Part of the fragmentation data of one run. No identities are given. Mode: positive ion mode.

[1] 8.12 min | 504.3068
**33-100%** 461.2601 504.3098
**8-33%** 164.0031 184.0710 284.1223 341.3065 367.3262 423.2535 462.2649 477.2357

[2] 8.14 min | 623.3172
**33-100%** 623.3176
**8-33%** 184.0736 265.0107 283.0186 341.3059 443.2555
**0-8%** 151.0746 429.3426 461.2655 540.0053

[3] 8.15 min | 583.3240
**33-100%** 155.0101 341.3055
**8-33%** 104.1077 184.0733 192.9539 342.3067 477.2269 524.3661 565.3218 581.8214

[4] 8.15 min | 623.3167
**33-100%** 623.3186
**8-33%** 283.0207 341.3029 443.2585 461.2660 621.3929
**0-8%** 120.9670 184.0734 342.3167 393.9701

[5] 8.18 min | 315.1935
**33-100%** 315.1932
**8-33%** 86.0962 97.9161 129.0682 159.0436 199.1173 283.2135 291.6847
**0-8%** 121.0639 297.1224

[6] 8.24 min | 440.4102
**33-100%** 283.2639 340.3192 440.4135
**8-33%** 173.1309 341.3310 357.2137 387.3295 405.3340 420.3169 423.3517

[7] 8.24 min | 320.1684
**33-100%** 95.0873 121.0990 147.0401 159.0668 235.1724 256.0039 291.1668 298.2487 299.0419 314.0263

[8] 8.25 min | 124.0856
**33-100%** 124.0857
**8-33%** 83.0599 84.9596 116.9752
**0-8%** 89.9122 95.0836

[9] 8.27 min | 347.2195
**33-100%** 347.2205
**8-33%** 173.1288 184.0707 240.2390 263.9765 345.2431
**0-8%** 117.0719 177.1613 317.1073 332.3321

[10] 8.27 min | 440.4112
**33-100%** 340.3222 440.4066
**8-33%** 151.1105 184.0739 235.0932 283.2691 285.2241 311.6728 357.2050 421.3027

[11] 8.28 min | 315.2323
**33-100%** 315.2349
**8-33%** 81.0702 117.0704 129.0694 147.0785 163.1133 197.1346 209.1326 239.1812 283.2049

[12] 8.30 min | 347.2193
**33-100%** 347.2224
**8-33%** 179.1416
**0-8%** 105.0698 117.0677 148.0482 205.0212 225.0452 258.1537 264.2766 331.2586

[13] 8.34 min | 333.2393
**33-100%** 333.2407
**8-33%** 331.2245
**0-8%** 151.1137 151.1440 155.0876 167.0412 204.1367 216.8467 301.0555 322.7557

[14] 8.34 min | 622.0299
**33-100%** 622.0331
**8-33%** 104.1053 248.9827 269.9430 290.9228 393.9731
**0-8%** 229.9239 285.9459 289.9509 540.0036

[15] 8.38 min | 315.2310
**33-100%** 315.2326
**8-33%** 91.0536 117.0703 118.0730 119.0852 121.0996 131.0850 145.0993 199.1104 304.1794

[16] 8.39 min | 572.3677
**33-100%** 513.2962 572.3747
**8-33%** 104.1062 146.9810 367.3242 514.2960 569.3598
**0-8%** 373.2274 412.3043 413.2147

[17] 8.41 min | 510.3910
**33-100%** 104.1055 510.3943
**8-33%** 124.9991 184.0725
**0-8%** 105.1075 166.0574 261.1582 425.8073 507.3510 508.3709

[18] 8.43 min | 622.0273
**33-100%** 622.0264
**8-33%** 104.1101 540.0073
**0-8%** 107.0851 212.9093 225.9287 247.9333 355.2135 475.9962 619.4308

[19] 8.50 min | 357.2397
**33-100%** 357.2407
**0-8%** 173.1381 179.1135 184.0710 249.1818 262.1842 273.1392 286.2255 341.2577 355.2848

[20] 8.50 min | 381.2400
**33-100%** 381.2429
**8-33%** 146.9988 184.0703 205.1590 231.2112 282.9018 315.2668 326.2694 330.2366 343.2674

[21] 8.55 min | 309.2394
**33-100%** 309.2420
**8-33%** 82.9470 83.0848
**0-8%** 95.0897 191.1482 211.9215 244.2301 258.8578 265.2067 307.2523

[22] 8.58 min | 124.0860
**33-100%** 124.0844
**8-33%** 84.9579
**0-8%** 116.9724

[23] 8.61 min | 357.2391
**33-100%** 357.2408
**8-33%** 136.0457 233.2279 355.2820
**0-8%** 86.0979 133.0631 161.0020 161.1378 191.0730 249.2570

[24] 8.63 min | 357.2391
**33-100%** 357.2416
**8-33%** 265.2610 355.2897
**0-8%** 147.1253 179.0177 184.0795 217.0406 221.2352 229.1657 335.0096

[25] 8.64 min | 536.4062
**33-100%** 104.1068 184.0728 536.4092
**8-33%** 86.0950 124.9992 534.3889
**0-8%** 166.0638 184.0341 185.0769 520.3755

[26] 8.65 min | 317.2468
**33-100%** 317.2457
**8-33%** 80.1012 105.0665 119.0843 146.0980 171.1132 171.9492 219.1333 233.0750 267.2094

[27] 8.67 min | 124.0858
**33-100%** 124.0868
**8-33%** 81.0713 84.9592 107.0576

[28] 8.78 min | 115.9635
**33-100%** 115.9648
**0-8%** 102.9360

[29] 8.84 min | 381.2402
**33-100%** 381.2406
**0-8%** 95.0868 121.1051 147.0806 184.0778 269.2275 302.2095 312.2378 341.2458 363.2924

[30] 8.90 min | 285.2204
**33-100%** 285.2225
**8-33%** 81.0701 109.0998 119.0830 129.0705 132.0481 138.0234 139.0076 183.1243 241.1966

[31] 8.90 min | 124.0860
**33-100%** 124.0862
**0-8%** 83.0607

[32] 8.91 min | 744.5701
**33-100%** 184.0730
**0-8%** 124.9970

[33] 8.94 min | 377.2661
**33-100%** 377.2643
**0-8%** 95.0836 131.0846 143.0829 149.0158 179.0867 193.1002 285.2274 317.2308 371.3141

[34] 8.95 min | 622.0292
**33-100%** 622.0313
**8-33%** 184.0675 540.0084
**0-8%** 269.9301 289.9398 311.9454 331.9420 341.1851 413.9729 455.9836

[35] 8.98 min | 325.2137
**33-100%** 325.2149
**8-33%** 121.0979 201.1701 217.8839 260.1713 267.1617 279.9188 303.1830 323.1436 323.2541

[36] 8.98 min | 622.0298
**33-100%** 622.0303
**8-33%** 341.1778
**0-8%** 184.0757 268.9829 287.9446 317.1814 334.9339 538.2286 540.0152 620.4319

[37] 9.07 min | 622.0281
**33-100%** 622.0304
**8-33%** 184.0730
**0-8%** 245.9366 248.9169 351.9583 455.9918 477.9900 527.3041 540.0042 561.2396

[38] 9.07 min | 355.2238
**33-100%** 355.2239
**8-33%** 125.1314 183.1161 184.0716 211.1511 314.2949 324.1960 331.3039 332.3041 335.1909

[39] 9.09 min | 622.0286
**33-100%** 184.0733 622.0272
**8-33%** 227.9585 311.9543 619.4835
**0-8%** 86.0974 245.9374 331.2267 540.0038 620.4999

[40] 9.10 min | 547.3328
**33-100%** 263.0453 319.1089 375.1716 431.2364 487.2980 488.3026
**8-33%** 184.0731 376.1762 432.2382 509.2788

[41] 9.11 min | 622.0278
**33-100%** 184.0736 622.0251
**8-33%** 267.9446 540.0025 619.4868
**0-8%** 183.7936 185.0769 247.9331 290.9182 620.4893

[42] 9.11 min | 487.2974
**33-100%** 263.0460 319.1086 375.1731 431.2344 487.2991
**8-33%** 320.1156 376.1750 432.2404
**0-8%** 281.2444 485.1172

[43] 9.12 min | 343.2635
**33-100%** 343.2649
**8-33%** 95.0849 117.0689 129.0703 131.0854 133.0994 135.1167 184.0716 269.1877 311.2382

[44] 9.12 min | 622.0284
**33-100%** 184.0739 622.0277
**8-33%** 185.0755 370.2100 540.0028 579.2267 619.4877 620.4583
**0-8%** 124.9991 619.4197

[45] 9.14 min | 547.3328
**33-100%** 375.1700 487.2962 488.3005
**8-33%** 184.0728 263.0448 319.1059 376.1742 431.2357 432.2365 509.2762

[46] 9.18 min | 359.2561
**33-100%** 359.2536
**8-33%** 77.0061 109.0976 121.1032 167.0899 188.0828 211.0679 331.2134 357.2469 357.2931

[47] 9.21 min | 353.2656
**33-100%** 353.2648
**8-33%** 131.0871 184.0714 264.2670 265.0991 269.2295 331.3073 343.7995 351.2341 351.2805

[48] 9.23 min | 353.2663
**33-100%** 353.2664
**8-33%** 85.0481 99.0813 184.0720 230.1426 264.2680 319.2633 320.2798 350.7682 351.2578

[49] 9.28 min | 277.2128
**33-100%** 277.2166
**8-33%** 95.0840 125.1275 145.0972 163.1181 163.9904 187.1438 195.0699 195.8119 200.1238

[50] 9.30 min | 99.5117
**33-100%** 88.0044 97.0088
**8-33%** 83.9961 89.0007 92.9485 98.0059
**0-8%** 89.1081

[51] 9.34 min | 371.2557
**33-100%** 331.2993 350.2572 371.2591
**8-33%** 313.1994 332.3019 350.7604 351.2554 359.2782 359.7585 360.2684

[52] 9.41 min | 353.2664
**33-100%** 351.2282 353.2676
**8-33%** 230.1447 351.1890
**0-8%** 95.0880 124.9986 133.0672 173.1353 200.2526 317.2919

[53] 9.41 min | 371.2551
**33-100%** 371.2575
**8-33%** 223.1157
**0-8%** 95.0152 109.1025 130.9985 183.1168 201.1284 233.1579 356.0728 369.1966

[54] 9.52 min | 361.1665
**33-100%** 229.0387 361.1696
**8-33%** 140.9836 169.0150 182.9984 189.0132 190.0101 223.0222 253.0412 359.3375

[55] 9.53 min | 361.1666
**33-100%** 174.9898 361.1689
**8-33%** 184.0808 185.0149 189.0047 191.0027 197.0114 203.0164 229.0318 231.0286

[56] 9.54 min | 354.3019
**33-100%** 116.0688 331.2999 354.3042
**8-33%** 117.0783 121.1033 124.9989 131.0917 173.0965 310.9877 312.9922

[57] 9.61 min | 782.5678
**33-100%** 146.9811 184.0729 782.5693
**8-33%** 86.0956 577.5163 599.5027 723.4926
**0-8%** 124.9990 578.5224 600.5035

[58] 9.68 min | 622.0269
**33-100%** 622.0289
**8-33%** 540.0091
**0-8%** 165.0049 167.0931 167.9391 185.9816 229.9179 247.9354 455.9838 620.4584

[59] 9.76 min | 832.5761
**33-100%** 184.0727
**8-33%** 124.9989 832.5797
**0-8%** 86.0970 185.0750 575.5034 830.5611

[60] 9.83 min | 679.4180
**33-100%** 679.4194
**8-33%** 184.0732 677.3992
**0-8%** 219.1703 267.1232 267.9854 269.2544 339.2178 426.2554 676.4168

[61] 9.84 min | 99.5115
**33-100%** 88.0029 97.0107 98.0080
**8-33%** 78.9926 79.9974 96.9869

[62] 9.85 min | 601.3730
**33-100%** 163.1122 267.1189 323.1853 324.1889
**8-33%** 184.0761 259.1675 268.1284 415.1795 489.2593 527.2973

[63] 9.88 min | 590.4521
**33-100%** 104.1074 184.0713 590.4562
**8-33%** 124.9982 185.0760 240.1101 242.1435 587.4160 588.4334
**0-8%** 171.1061

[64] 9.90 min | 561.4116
**33-100%** 561.4121
**8-33%** 184.0719 197.1918 225.1867 243.1962 559.3962
**0-8%** 95.0847 163.1523 226.1863 280.1868

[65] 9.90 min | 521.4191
**33-100%** 121.1009 184.0731 519.3967 521.4174
**8-33%** 161.1336 197.1324 223.1678 249.1879 501.3986 504.4151

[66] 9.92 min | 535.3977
**33-100%** 339.2512 521.4258 535.3919
**8-33%** 85.1023 111.0419 135.0814 273.1688 281.1079 340.2592 533.3843

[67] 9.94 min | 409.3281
**33-100%** 409.3284
**8-33%** 86.0940 179.0087 181.0263 184.0708 264.2702 343.2011 357.1914 369.1562 393.3414

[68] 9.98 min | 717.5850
**33-100%** 184.0730
**8-33%** 717.5944
**0-8%** 125.0003

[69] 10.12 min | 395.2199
**33-100%** 331.1784 349.1857 367.1987 369.1951 372.2025
**8-33%** 116.9712 154.9626 170.9958 174.9915 189.0055

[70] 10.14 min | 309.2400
**33-100%** 309.2397
**8-33%** 159.1199 161.1304 161.9328 163.1456 174.9904 240.1017 262.9999 307.1892 307.2589

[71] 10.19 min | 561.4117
**33-100%** 561.4131
**0-8%** 150.9835 177.1297 225.0369 281.1777 283.1913 317.2469 337.2339 551.3961 559.3964

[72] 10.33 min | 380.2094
**33-100%** 185.0108 339.1856 341.1778 357.1945 359.1867
**8-33%** 170.9952 174.9916 189.0040 203.0233 337.1662

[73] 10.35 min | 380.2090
**33-100%** 189.0032 357.1928
**8-33%** 174.9943 176.9857 183.0304 184.0701 203.0243 245.0748 339.1907 341.1842

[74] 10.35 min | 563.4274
**33-100%** 561.4211 563.4299
**8-33%** 148.9866 184.0770 281.1728 339.2449 340.2545 341.2602 478.3293
**0-8%** 273.2213

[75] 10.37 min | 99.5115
**33-100%** 88.0041 97.0090
**8-33%** 78.9998 88.0213 97.9989
**0-8%** 89.0025

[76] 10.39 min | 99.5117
**33-100%** 97.0083
**8-33%** 78.9968 87.9965 89.0015 98.0044

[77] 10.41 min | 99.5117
**33-100%** 79.0002 88.0036 97.0092 98.0076
**8-33%** 89.0049 94.0093

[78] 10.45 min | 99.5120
**33-100%** 88.0040 97.0086 98.0069
**8-33%** 78.9989 80.0018 82.9947 84.9951 89.0028

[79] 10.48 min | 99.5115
**33-100%** 78.9970 88.0039 97.0092
**8-33%** 93.0014 98.0046

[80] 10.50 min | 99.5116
**33-100%** 88.0026 97.0086
**8-33%** 78.9967 98.0056

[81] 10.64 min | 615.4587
**33-100%** 615.4614
**8-33%** 613.4424
**0-8%** 263.2446 278.0927 299.2593 353.3025 534.8632 599.4636 600.4728 613.3331

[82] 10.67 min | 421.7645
**33-100%** 86.0962 142.9787 163.0145 174.9899 184.0743 203.0192 223.1026 337.1652 338.1702 339.1668

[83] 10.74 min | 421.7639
**33-100%** 184.0749 337.1700
**8-33%** 124.9992 163.0124 181.0285 213.0438 225.0435 339.1642 340.1627 421.7672

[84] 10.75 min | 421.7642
**33-100%** 86.0958 163.0155 184.0738 239.0569 337.1692 338.1679 339.1593
**8-33%** 124.9983 174.9890 191.0092

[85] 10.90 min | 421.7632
**33-100%** 184.0724 337.1680 338.1706
**8-33%** 86.0966 124.9999 140.9834 163.0150 166.0595 189.0059 225.0425

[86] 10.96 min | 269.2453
**33-100%** 111.0805 153.1284 157.0996 191.1846 199.1446 201.1646 219.2090
**8-33%** 109.1032 139.1449 167.1419

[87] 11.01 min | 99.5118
**33-100%** 88.0038 97.0082
**8-33%** 83.9966 89.0042 98.0067

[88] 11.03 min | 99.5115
**33-100%** 97.0081
**8-33%** 88.0045 88.9977 91.9885
**0-8%** 78.9969 97.0719 98.0072

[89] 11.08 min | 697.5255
**33-100%** 514.4633 697.5282
**8-33%** 86.0973 146.9833 184.0738 515.4649 638.4517 639.4658
**0-8%** 233.0777 394.2623

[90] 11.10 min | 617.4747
**33-100%** 615.4589 617.4775
**8-33%** 337.2364
**0-8%** 168.0676 184.0737 214.9941 234.9117 252.2642 335.2192 339.2583

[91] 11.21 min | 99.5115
**33-100%** 88.0038 97.0083 98.0036
**8-33%** 78.9974 88.0198

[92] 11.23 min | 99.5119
**33-100%** 78.9970 97.0097
**8-33%** 83.9978 88.0028 89.0025 91.0060 93.0018

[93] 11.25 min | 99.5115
**33-100%** 78.9995 88.0034 97.0097
**8-33%** 84.9950 98.0058
**0-8%** 88.9986

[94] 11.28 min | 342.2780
**33-100%** 184.0736 262.2528
**8-33%** 185.0750 256.2689 263.2504 342.2770
**0-8%** 109.1023 124.9964 300.2383

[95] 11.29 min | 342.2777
**33-100%** 184.0740 262.2533
**8-33%** 124.9968 185.0779 342.2766
**0-8%** 109.1011 166.0619 256.2673 263.2581

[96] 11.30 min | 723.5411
**33-100%** 184.0721 540.4759 723.5430
**8-33%** 86.0957 146.9827 541.4774 664.4616
**0-8%** 665.4778 720.5444 720.5900

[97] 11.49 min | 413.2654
**33-100%** 184.0710 189.0201 413.2623
**8-33%** 133.0990 163.0155 184.9811 351.1520 391.2061 392.1880 393.1958

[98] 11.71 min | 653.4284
**33-100%** 389.1827 391.1984 393.1938 653.4252
**8-33%** 170.9958 230.0398 281.2508 371.1791 373.1851 392.1989

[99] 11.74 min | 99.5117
**33-100%** 97.0083
**8-33%** 78.9989 79.9961 83.9927 88.0047

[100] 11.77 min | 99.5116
**33-100%** 78.9989 88.0023 97.0085 98.0050
**8-33%** 84.9938

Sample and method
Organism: Homo sapiens
Acquired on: maXis 4G
Preparation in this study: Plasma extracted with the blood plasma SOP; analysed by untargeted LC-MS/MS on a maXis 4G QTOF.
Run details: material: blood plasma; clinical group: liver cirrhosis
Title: Nobel twin study blood plasma
